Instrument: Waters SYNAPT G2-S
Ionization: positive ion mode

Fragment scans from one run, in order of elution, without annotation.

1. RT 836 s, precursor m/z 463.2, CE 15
50-100% | 463.2 418.2
15-50% | 419.2
0-15% | 280.2 177.1 89.9 411.8 144.6 149.1 160.3

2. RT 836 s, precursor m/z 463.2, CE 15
50-100% | 463.2
15-50% | 418.2 280.2
0-15% | 419.2 149.1 400.2 177.1 420.2 107.1 298.2

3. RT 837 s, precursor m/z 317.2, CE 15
50-100% | 225.7 272.1 295.2 295.6 84.6 294.7 116.3 205.9 254.0 122.1

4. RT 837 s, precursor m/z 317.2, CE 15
50-100% | 294.7 317.2 272.1 274.2
15-50% | 187.1 225.7 223.0 58.9 212.1 229.8

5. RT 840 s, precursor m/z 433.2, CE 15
50-100% | 433.2 388.2
15-50% | 222.1 387.2 433.3 389.2 388.2 103.1
0-15% | 433.3 165.1

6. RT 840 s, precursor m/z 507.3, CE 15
50-100% | 507.3
15-50% | 462.3 279.2 86.1 507.3 417.2 135.0 247.9
0-15% | 169.1 239.1

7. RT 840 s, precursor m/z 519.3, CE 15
50-100% | 519.3
15-50% | 342.4 476.2 336.2
0-15% | 336.2 519.3 336.2 476.2 147.1 150.1

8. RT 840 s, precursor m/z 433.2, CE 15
50-100% | 433.2 388.2
15-50% | 222.1 387.2 433.3 165.1
0-15% | 389.2 103.1 388.2 249.2

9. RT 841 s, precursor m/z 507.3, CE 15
50-100% | 507.3
15-50% | 168.1
0-15% | 360.1 462.3 360.2 507.3 330.6 248.8 417.2 462.3

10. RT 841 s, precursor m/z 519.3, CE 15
50-100% | 519.3
15-50% | 336.2 474.3
0-15% | 311.6 519.3 475.3 474.2 475.2 291.2 291.2

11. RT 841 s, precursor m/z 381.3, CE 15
50-100% | 381.3
15-50% | 291.2
0-15% | 234.1 287.0 166.1 336.2 76.4 149.1 218.6 234.1

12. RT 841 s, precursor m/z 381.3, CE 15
50-100% | 381.3
15-50% | 336.2 381.3 291.2 234.1 112.1 279.2
0-15% | 307.2 292.2 337.2

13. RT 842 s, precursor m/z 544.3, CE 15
50-100% | 544.3
15-50% | 500.2 499.2 491.3
0-15% | 535.5 325.8 499.3 124.3 145.7 510.8

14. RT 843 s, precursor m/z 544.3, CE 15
50-100% | 544.3
15-50% | 499.3
0-15% | 69.0 500.2 157.1 100.9 334.2 160.4 258.2 112.1

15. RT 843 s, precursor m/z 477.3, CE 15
50-100% | 477.3
15-50% | 432.2
0-15% | 294.2 433.2 414.2 276.2 266.2 191.1 163.1 386.2

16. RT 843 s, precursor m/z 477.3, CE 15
50-100% | 477.3
15-50% | 432.2
0-15% | 294.2 433.2 414.2 191.1 276.2 386.2 434.2 266.2

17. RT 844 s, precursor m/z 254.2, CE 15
50-100% | 232.3 128.7 94.9 93.8
15-50% | 97.9 218.0 242.1 90.7 115.7 138.2

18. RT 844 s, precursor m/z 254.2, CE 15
50-100% | 209.1 71.0 149.1
15-50% | 92.3 77.9 105.0 132.8 84.0 97.1 140.1

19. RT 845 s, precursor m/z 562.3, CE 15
50-100% | 562.3
15-50% | 517.3
0-15% | 416.8 528.6 543.7 152.8 266.9 289.8 529.7 519.3

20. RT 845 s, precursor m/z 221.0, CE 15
50-100% | 218.6 200.0
15-50% | 148.6 179.0 209.0 207.0 133.1 137.1 189.2 119.6

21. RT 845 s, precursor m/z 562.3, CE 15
50-100% | 562.3
15-50% | 517.3 518.3
0-15% | 402.2 430.2 486.4 194.2 120.0 499.4 208.8

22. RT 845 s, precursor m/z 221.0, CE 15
50-100% | 194.9 179.0 165.1 99.0 146.0
15-50% | 124.1 162.1 207.0

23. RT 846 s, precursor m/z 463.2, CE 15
50-100% | 418.2 463.2
15-50% | 280.2 419.2
0-15% | 400.2 149.1 252.2 325.2 97.8 420.2

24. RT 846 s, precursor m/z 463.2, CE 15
50-100% | 463.2 418.2
15-50% | 400.2
0-15% | 280.2 419.2 149.1 224.1 298.2 262.1 419.2

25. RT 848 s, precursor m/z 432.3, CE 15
50-100% | 432.3 387.2 388.2
15-50% | 222.2 249.2 164.1 389.2 165.1 137.1 388.2

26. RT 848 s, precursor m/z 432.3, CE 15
50-100% | 432.3 387.2 388.2
15-50% | 222.1 249.2 388.2 165.1 103.1 389.2
0-15% | 137.1

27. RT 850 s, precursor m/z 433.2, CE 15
50-100% | 433.2
15-50% | 222.2 388.2 387.2
0-15% | 165.1 388.2 164.1 389.2 249.2 103.1

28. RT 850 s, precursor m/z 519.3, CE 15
50-100% | 519.3
15-50% | 381.3 234.1
0-15% | 398.4 291.2 372.1 178.1 337.2 261.2 372.2

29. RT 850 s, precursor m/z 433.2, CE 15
50-100% | 433.2
15-50% | 388.2 222.1 387.2 433.3
0-15% | 103.1 389.2 165.1 249.2 388.2

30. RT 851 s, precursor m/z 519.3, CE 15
50-100% | 519.3
15-50% | 474.3
0-15% | 336.2 291.2 430.2 337.2 261.2 461.2 122.1 488.8

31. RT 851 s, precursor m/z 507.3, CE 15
50-100% | 507.3 507.3
15-50% | 279.2 166.1 462.3 360.1 91.0 347.6 462.3 408.5

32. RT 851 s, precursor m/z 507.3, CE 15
50-100% | 507.3
0-15% | 507.3 462.3 222.1 188.0 417.2 358.5 390.9 168.1 469.3

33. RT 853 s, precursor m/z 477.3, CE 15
50-100% | 477.3 432.2
15-50% | 294.2
0-15% | 433.2 414.2 266.2 191.1 295.2 276.2 434.2

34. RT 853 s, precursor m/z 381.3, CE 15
50-100% | 381.3
15-50% | 336.2 291.2 234.1
0-15% | 180.1 83.0 51.4 247.7 168.1 206.1

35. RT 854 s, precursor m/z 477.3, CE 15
50-100% | 477.3
15-50% | 432.2 294.2
0-15% | 433.2 276.2 266.2 248.2 386.2 414.2 191.1

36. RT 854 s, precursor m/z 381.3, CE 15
50-100% | 381.3
15-50% | 336.2 291.2 234.1 206.1
0-15% | 180.1 178.1 178.1 337.2 263.1

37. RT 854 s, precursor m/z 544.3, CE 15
50-100% | 544.3
15-50% | 499.2
0-15% | 112.1 500.2 544.4 55.3 133.0 466.4 100.1 95.1

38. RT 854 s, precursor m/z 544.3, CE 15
50-100% | 544.3
15-50% | 500.2 499.2 112.1
0-15% | 501.2 138.1 361.2 499.3 230.2 530.3

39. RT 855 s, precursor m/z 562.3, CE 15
50-100% | 562.3
15-50% | 517.3
0-15% | 248.1 447.2 499.3 143.1 324.4 98.4 95.7 264.2

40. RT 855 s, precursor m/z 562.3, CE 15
50-100% | 562.3
15-50% | 517.3
0-15% | 344.2 308.2 471.8 547.2 384.1 547.3 111.0 282.2

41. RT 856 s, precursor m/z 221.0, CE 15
50-100% | 207.0 187.1 77.6 64.8 141.6 153.3 79.9 101.1 53.2 172.3

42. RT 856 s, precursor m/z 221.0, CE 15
50-100% | 105.2 208.7 141.6 123.1 194.5 136.4 163.1 162.7 117.9 188.6

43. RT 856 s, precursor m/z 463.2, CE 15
50-100% | 463.2 418.2
15-50% | 280.2 419.2
0-15% | 400.2 149.1 298.2 420.2 348.4 252.1

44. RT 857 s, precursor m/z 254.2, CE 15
50-100% | 109.1 112.1 127.1 79.1 240.1 209.1
15-50% | 86.1 231.0 189.1 142.6

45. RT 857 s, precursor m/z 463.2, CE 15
50-100% | 463.2
15-50% | 418.2
0-15% | 280.2 400.2 419.2 177.1 194.1 149.1 178.1 457.8

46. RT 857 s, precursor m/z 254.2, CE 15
50-100% | 193.0 239.1 240.1 133.0 238.2 127.1 222.1 212.1 209.4
15-50% | 81.1

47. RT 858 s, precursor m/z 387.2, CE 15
50-100% | 387.2 222.2
15-50% | 112.1 204.1 222.4 367.2 242.1 132.6 194.4 78.4

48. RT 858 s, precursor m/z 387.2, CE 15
50-100% | 387.2 387.2 222.1 242.1 268.2 337.0
15-50% | 151.1 165.1 98.1 67.1

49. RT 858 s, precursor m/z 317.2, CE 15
50-100% | 272.1 165.9 212.6 296.3 143.7 79.0 92.6
15-50% | 64.4 170.0 51.4

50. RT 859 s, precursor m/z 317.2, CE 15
50-100% | 272.1 211.2
15-50% | 272.6 272.1 146.6 317.2 110.1 177.9 278.1 176.1

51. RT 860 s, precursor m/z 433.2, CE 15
50-100% | 433.2
15-50% | 388.2 222.1 387.2
0-15% | 165.1 103.1 388.2 389.2 86.1 433.3

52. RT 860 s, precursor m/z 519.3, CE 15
50-100% | 519.3
0-15% | 372.1 193.1 519.3 336.2 291.2 344.2 474.3 399.2 474.2

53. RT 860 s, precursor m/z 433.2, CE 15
50-100% | 433.2
15-50% | 388.2 222.1 387.2
0-15% | 165.1 389.2 103.1 249.2 388.2 86.1

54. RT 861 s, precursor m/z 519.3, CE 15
50-100% | 519.3
0-15% | 474.3 263.2 86.1 372.1 280.2 475.3 84.1 216.8 474.2

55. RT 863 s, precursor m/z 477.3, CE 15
50-100% | 477.3 432.2
15-50% | 294.2 433.2
0-15% | 414.2 163.1 276.2 295.2 386.2 434.2

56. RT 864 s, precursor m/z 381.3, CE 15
50-100% | 381.3
15-50% | 291.2 336.2 234.1 206.1 292.2 126.1
0-15% | 86.1 121.1 381.1

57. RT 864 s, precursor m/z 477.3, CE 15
50-100% | 477.3 432.2
15-50% | 294.2 433.2
0-15% | 276.2 414.2 163.1 266.2 191.1 386.2

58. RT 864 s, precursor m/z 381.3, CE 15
50-100% | 381.3
15-50% | 336.2 234.1 291.2 206.1
0-15% | 126.1 263.1 338.2 112.1 178.1

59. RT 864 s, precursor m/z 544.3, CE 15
50-100% | 544.3
15-50% | 499.2 500.3
0-15% | 499.3 157.1 483.7 282.0 406.7 498.7 193.2

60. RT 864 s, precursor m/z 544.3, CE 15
50-100% | 544.3
15-50% | 499.2
0-15% | 180.1 112.4 112.1 106.6 382.2 230.2 79.1 124.1

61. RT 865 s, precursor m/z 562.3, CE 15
50-100% | 562.3
15-50% | 517.3
0-15% | 518.3 517.3 96.8 557.0 430.2 103.1 480.9 384.2

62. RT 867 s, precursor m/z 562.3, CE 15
50-100% | 562.3
15-50% | 517.3
0-15% | 518.3 84.1 379.2 264.2 162.8 109.1 67.1 135.0

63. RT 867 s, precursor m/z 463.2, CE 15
50-100% | 463.2 418.2
15-50% | 280.2 194.1
0-15% | 151.0 400.2 177.1 131.1 148.1 444.0

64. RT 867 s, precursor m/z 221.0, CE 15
50-100% | 207.1 97.1 130.0
15-50% | 175.1 179.6 60.7 207.2 135.1 99.0 191.0

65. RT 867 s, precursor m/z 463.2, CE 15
50-100% | 463.2
15-50% | 418.2 419.2
0-15% | 280.2 400.2 170.1 176.1 225.2 193.5 325.2

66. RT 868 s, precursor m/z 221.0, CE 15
50-100% | 191.0 207.0 123.0 221.0
15-50% | 176.1 147.1 207.2

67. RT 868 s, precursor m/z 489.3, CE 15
50-100% | 489.3
15-50% | 444.2
0-15% | 279.2 426.6 63.5 62.7 306.2 355.5 444.1 100.8

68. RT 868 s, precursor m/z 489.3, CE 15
50-100% | 489.3
15-50% | 444.2 304.7 306.2 238.1
0-15% | 203.1 298.0 445.2 319.1 243.9

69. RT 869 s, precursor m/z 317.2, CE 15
50-100% | 75.6 55.3 273.1 272.1 58.2 246.0 62.4 317.2 156.8 50.5

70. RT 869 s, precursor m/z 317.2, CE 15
50-100% | 294.7
15-50% | 286.2 272.1 84.5 175.1 200.1 118.1 277.0 301.2 111.1

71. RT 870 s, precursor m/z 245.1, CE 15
50-100% | 153.3 134.1 166.8 245.1
15-50% | 98.2 196.2 214.4 205.4 79.6 72.4

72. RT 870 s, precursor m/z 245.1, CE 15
50-100% | 84.1 233.1 219.0 70.6 187.4 174.0 205.0 183.2
15-50% | 176.3 60.6

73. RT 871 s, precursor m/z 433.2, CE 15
50-100% | 433.2
15-50% | 388.2 222.1 387.2
0-15% | 389.2 165.1 388.2 86.1 249.2 103.1

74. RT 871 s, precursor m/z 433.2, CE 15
50-100% | 433.2 388.2
15-50% | 222.1 387.2
0-15% | 433.3 389.2 388.2 165.1 103.1 249.2

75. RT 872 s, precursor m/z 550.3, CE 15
50-100% | 550.3
15-50% | 550.3 165.1 86.2
0-15% | 77.1 65.0 505.3 225.1 428.9 128.1

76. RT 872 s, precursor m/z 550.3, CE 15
50-100% | 550.3
0-15% | 506.2 150.1 511.7 218.1 532.3 342.7 197.1 345.1 367.2

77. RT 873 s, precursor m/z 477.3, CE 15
50-100% | 477.3
15-50% | 432.2 294.2
0-15% | 433.2 276.2 414.2 191.1 386.2 434.2 163.1

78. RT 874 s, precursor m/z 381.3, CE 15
50-100% | 381.3
15-50% | 336.2 291.2 234.1
0-15% | 206.1 112.1 178.1 330.2 180.1 124.1

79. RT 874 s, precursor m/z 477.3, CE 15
50-100% | 477.3 432.2
15-50% | 294.2
0-15% | 433.2 414.2 434.2 191.1 163.1 276.2 386.2

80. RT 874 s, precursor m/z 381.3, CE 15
50-100% | 381.3
15-50% | 234.1 291.2 291.2
0-15% | 336.2 180.1 178.1 292.2 207.1 151.1

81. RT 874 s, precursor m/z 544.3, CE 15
50-100% | 544.3
15-50% | 499.2
0-15% | 230.2 112.1 501.3 54.8 500.3 157.1 63.7 316.2

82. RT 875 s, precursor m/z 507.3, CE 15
50-100% | 507.3
15-50% | 462.3
0-15% | 507.3 279.2 369.3 463.3 324.2 417.2 112.1 324.2

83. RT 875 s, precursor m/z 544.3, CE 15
50-100% | 544.3
15-50% | 499.2 500.3
0-15% | 92.1 112.1 501.3 333.2 482.2 388.2 152.1

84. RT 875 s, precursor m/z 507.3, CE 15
50-100% | 507.3
0-15% | 462.3 279.2 462.3 463.3 86.1 194.1 507.3 357.0 370.3

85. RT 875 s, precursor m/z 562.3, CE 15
50-100% | 562.3
15-50% | 517.3
0-15% | 184.1 424.3 518.3 293.2 355.6 524.5 350.6 297.5

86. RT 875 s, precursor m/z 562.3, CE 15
50-100% | 562.3
15-50% | 517.3
0-15% | 518.3 504.3 519.3 451.7 412.2 447.2 222.1 231.2

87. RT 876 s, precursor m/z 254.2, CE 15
50-100% | 189.1 64.8 58.9 227.2 124.6 250.6 70.1 96.5 96.9 149.1

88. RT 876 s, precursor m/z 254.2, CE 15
50-100% | 234.9 94.8 153.9
15-50% | 76.6 94.1 150.7 209.1 109.1 254.2 212.1

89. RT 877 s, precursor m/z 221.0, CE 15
50-100% | 186.0 125.8 52.2 95.1 136.3 140.0 101.9 81.6 171.2 79.5

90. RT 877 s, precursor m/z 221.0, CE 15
50-100% | 165.1 109.1 175.6 208.3 96.6 93.1 174.6 185.8 206.3
15-50% | 219.4

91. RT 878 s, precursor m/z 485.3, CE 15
50-100% | 440.2 485.3 444.2
15-50% | 255.5 99.1 441.2 99.8 107.2 419.6 244.7

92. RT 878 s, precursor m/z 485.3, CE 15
50-100% | 485.3 440.2
15-50% | 444.2 444.2 99.1
0-15% | 441.2 317.6 334.4 268.3 428.3

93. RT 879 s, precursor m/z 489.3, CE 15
50-100% | 489.3 444.2 306.2
15-50% | 445.2 198.3 185.1 83.9
0-15% | 426.2 415.7 446.2

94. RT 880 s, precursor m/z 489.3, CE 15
50-100% | 489.3
15-50% | 444.2 489.3 206.1 306.2 307.2 185.1
0-15% | 117.1 444.2 445.2

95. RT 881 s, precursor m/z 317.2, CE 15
50-100% | 153.3 212.1 313.6 272.1 299.3 57.9 56.3 280.3 233.2 276.7

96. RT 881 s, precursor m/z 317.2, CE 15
50-100% | 272.1 295.2 203.1 295.7
15-50% | 203.1 317.2 171.1 272.6 199.1 246.2

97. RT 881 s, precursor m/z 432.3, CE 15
50-100% | 432.3
15-50% | 388.2 387.2 222.2
0-15% | 432.2 137.1 388.2 389.2 103.1 109.0

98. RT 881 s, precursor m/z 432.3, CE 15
50-100% | 432.3
15-50% | 387.2 388.2 137.1 222.1
0-15% | 432.2 165.1 388.2 103.1 249.2

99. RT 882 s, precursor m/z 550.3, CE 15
50-100% | 550.3
15-50% | 403.7 294.2
0-15% | 506.2 276.1 165.1 137.1 206.3 450.3 111.5

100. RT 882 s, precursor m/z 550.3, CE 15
50-100% | 550.3
0-15% | 505.3 165.1 365.2 170.1 197.1 171.1 391.7 141.1 482.9
